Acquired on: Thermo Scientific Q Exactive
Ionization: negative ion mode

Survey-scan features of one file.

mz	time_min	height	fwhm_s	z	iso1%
198.954	1.07	3.3e5	22	-	-
166.014	1.11	1.5e5	39	-	-
139.023	1.11	1.2e5	20	-	-
276.931	1.24	1.1e5	36	-	-
179.038	1.28	1.1e5	5	-	-
179.038	1.31	1.2e5	3	-	-
194.905	1.55	1.8e5	42	-	-
210.931	1.55	1.6e5	22	-	-
250.981	1.55	1.5e5	19	-	-
165.019	1.55	1.2e5	58	-	-
186.103	1.55	6.9e5	62	1	13
135.971	1.55	4.7e5	56	-	-
208.934	1.55	4.2e5	22	-	-
119.976	1.55	4.1e5	53	-	-
112.955	1.55	2.8e5	49	-	-
196.994	1.55	2.5e5	19	-	-
356.171	1.55	1.8e5	47	-	-
300.968	1.55	1.7e5	36	-	-
336.898	1.55	1.4e5	25	1	23
80.916	1.55	1.3e5	49	-	-
118.918	1.55	1.1e5	42	-	-
144.045	1.56	8.6e5	23	1	9
83.025	1.56	4.7e5	51	-	-
221.104	1.56	1.3e5	11	1	13
141.017	1.57	3.3e5	23	-	-
146.024	1.57	1.4e5	70	-	-
75.008	1.58	4.8e5	5	-	-
115.040	1.58	3.3e5	5	1	6
155.001	1.58	3.3e5	5	-	-
130.087	1.58	3.1e5	5	1	6
179.038	1.58	2.2e5	12	1	9
129.055	1.58	1.8e5	6	1	11
116.071	1.58	1.6e5	5	-	-
101.024	1.58	1.2e5	6	-	-
134.047	1.58	4.5e5	5	1	6
255.233	1.58	2.8e5	5	1	18
157.123	1.58	2.2e5	5	1	11
283.264	1.58	1.7e5	5	1	18
143.107	1.58	1.5e5	5	1	10
73.029	1.58	1.4e5	5	-	-
171.139	1.58	1.2e5	5	1	10
265.074	1.62	1.3e5	5	-	-
146.966	1.64	3.7e5	2	-	-
124.984	1.64	1.4e5	2	-	-
278.000	1.64	1.3e5	34	-	-
122.975	1.72	1.3e5	47	-	-
154.947	1.72	1.2e5	16	-	-
95.952	1.73	5.4e5	48	-	-
172.957	1.73	2.4e5	16	-	-
235.953	1.74	4.1e5	33	-	-
75.008	1.77	4.5e5	24	1	3
130.087	1.77	2.6e5	27	-	-
89.024	1.78	2.4e5	29	1	4
293.176	1.79	5.8e5	55	1	19
115.040	1.79	3.2e5	28	-	-
116.071	1.80	1.2e5	30	1	7
129.055	1.81	1.7e5	38	-	-
222.093	1.93	1.2e5	7	-	-
273.127	1.93	6.3e5	7	2	27
307.129	1.93	1.4e5	9	-	-
498.929	1.94	1.8e5	9	1	10
500.101	1.94	1.7e5	8	1	25
259.111	1.95	3.7e5	6	2	23
489.277	1.96	3.0e5	10	1	32
301.093	1.97	1.1e5	6	-	-
300.938	1.98	1.6e5	11	-	-
302.137	1.98	1.4e5	6	2	33
308.137	1.98	6.1e5	8	-	-
217.976	1.98	5.1e5	13	-	-
305.049	1.98	5.0e5	11	1	16
295.129	1.98	3.5e5	7	2	33
288.122	1.99	4.4e5	7	2	32
215.997	1.99	2.2e5	13	-	-
321.043	1.99	2.1e5	13	-	-
307.111	1.99	1.5e5	12	-	-
295.613	1.99	1.2e5	8	-	-
287.114	2.00	1.8e5	9	-	-
218.979	2.00	1.3e5	12	-	-
294.104	2.00	1.2e5	7	2	30
294.122	2.00	1.2e5	17	-	-
300.122	2.00	1.1e5	8	2	32
315.127	2.01	3.4e5	7	-	-
281.124	2.02	6.7e5	6	2	30
289.129	2.02	5.0e5	7	2	31
200.986	2.02	1.2e5	15	-	-
265.148	2.02	8.6e5	9	1	13
295.111	2.02	3.7e5	9	-	-
315.628	2.02	1.3e5	6	-	-
302.119	2.02	1.1e5	11	-	-
485.282	2.03	2.5e5	10	-	-
281.059	2.04	4.1e5	6	2	24
316.636	2.04	2.2e5	8	-	-
301.129	2.04	3.7e5	11	-	-
241.000	2.04	1.1e5	17	-	-
250.144	2.05	4.9e5	10	-	-
339.199	2.05	4.1e5	8	-	-
309.127	2.05	3.0e5	12	2	40
267.109	2.05	2.0e5	6	2	24
315.109	2.05	1.1e5	10	-	-
316.134	2.06	6.0e5	9	-	-
303.127	2.06	2.7e5	10	2	36
310.135	2.06	1.9e5	9	2	33
481.298	2.06	1.3e5	9	-	-
307.064	2.06	1.1e5	10	-	-
267.098	2.06	1.2e5	6	-	-
483.168	2.07	6.9e5	9	1	26
201.022	2.07	1.6e5	13	-	-
315.136	2.07	1.3e5	8	-	-
296.119	2.07	7.8e5	8	-	-
308.119	2.07	4.8e5	7	2	35
100.946	2.08	4.0e5	15	-	-
299.629	2.09	1.8e5	6	2	33
296.621	2.09	2.4e5	8	-	-
323.124	2.10	2.2e5	7	2	35
283.110	2.10	1.8e5	7	1	20
304.135	2.10	1.5e5	9	2	30
653.300	2.10	1.4e5	7	1	37
316.117	2.10	1.3e5	10	-	-
537.324	2.10	1.3e5	8	1	31
172.991	2.10	8.8e5	15	1	8
297.127	2.10	5.4e5	17	-	-
497.293	2.10	1.9e5	8	1	30
182.009	2.11	1.1e5	12	-	-
321.174	2.12	2.6e5	6	-	-
263.583	2.12	1.1e5	5	2	27
285.614	2.12	7.9e5	6	2	32
243.992	2.12	2.5e5	11	1	10
105.920	2.13	2.8e5	15	-	-
294.627	2.13	1.1e5	5	-	-
179.038	2.13	3.7e5	26	-	-
223.134	2.13	3.0e5	8	1	13
236.096	2.13	2.9e5	6	-	-
339.044	2.13	2.7e5	11	-	-
287.619	2.13	1.5e5	4	-	-
247.082	2.13	1.1e5	6	-	-
865.501	2.14	5.4e5	7	1	54
324.132	2.14	3.0e5	8	-	-
103.921	2.14	1.3e5	15	-	-
839.485	2.14	1.2e5	5	1	41
298.072	2.14	1.2e5	9	-	-
315.196	2.14	1.1e5	5	-	-
280.612	2.14	6.2e5	6	2	41
268.997	2.14	2.8e5	8	-	-
560.235	2.14	1.3e5	6	1	41
305.124	2.15	2.0e5	7	-	-
290.083	2.15	1.8e5	6	-	-
495.278	2.15	1.6e5	7	1	35
434.237	2.15	1.3e5	5	1	34
341.179	2.15	1.1e5	6	-	-
303.109	2.16	3.4e5	7	-	-
269.212	2.16	1.4e5	6	-	-
432.221	2.17	7.9e5	6	1	27
373.180	2.17	4.8e5	6	1	26
239.013	2.17	2.8e5	8	-	-
217.017	2.17	2.1e5	8	-	-
257.175	2.17	2.0e5	5	1	16
297.628	2.17	1.9e5	11	-	-
183.175	2.17	1.3e5	5	-	-
551.267	2.17	1.7e5	7	-	-
116.907	2.17	1.7e5	7	-	-
281.619	2.17	1.5e5	5	2	49
327.163	2.17	1.2e5	6	-	-
203.002	2.17	1.1e5	8	-	-
118.904	2.19	1.7e5	7	-	-
304.117	2.19	1.4e5	13	2	35
301.121	2.19	1.1e5	12	-	-
497.167	2.19	4.1e5	5	1	30
255.087	2.19	1.5e5	5	2	35
209.118	2.19	1.4e5	5	-	-
451.273	2.19	1.4e5	5	1	26
387.160	2.19	1.4e5	5	1	24
303.610	2.19	1.2e5	6	-	-
307.627	2.20	2.9e5	7	2	38
249.077	2.20	1.8e5	5	2	27
354.174	2.20	1.2e5	4	1	24
241.072	2.21	3.9e5	5	2	32
239.129	2.22	2.2e5	6	1	15
513.288	2.22	2.0e5	11	1	35
234.064	2.22	1.1e5	6	2	32
207.012	2.23	4.0e5	6	1	10
301.627	2.26	2.5e5	9	-	-
221.083	2.26	1.8e5	6	2	27
199.007	2.26	1.2e5	5	-	-
450.301	2.26	1.2e5	6	-	-
343.169	2.28	1.8e5	7	1	28
213.012	2.28	1.2e5	6	-	-
308.635	2.28	3.2e5	7	2	38
246.007	2.28	2.9e5	6	-	-
181.087	2.28	1.9e5	11	-	-
430.332	2.28	1.8e5	5	1	33
269.118	2.28	1.7e5	6	-	-
124.991	2.28	1.5e5	7	-	-
297.108	2.28	1.5e5	5	-	-
271.228	2.28	1.4e5	5	-	-
440.316	2.28	1.1e5	5	1	32
389.175	2.29	1.2e5	6	-	-
291.160	2.29	1.1e5	5	-	-
426.301	2.29	2.5e5	5	-	-
428.317	2.29	1.2e5	5	1	33
430.184	2.30	2.8e5	6	-	-
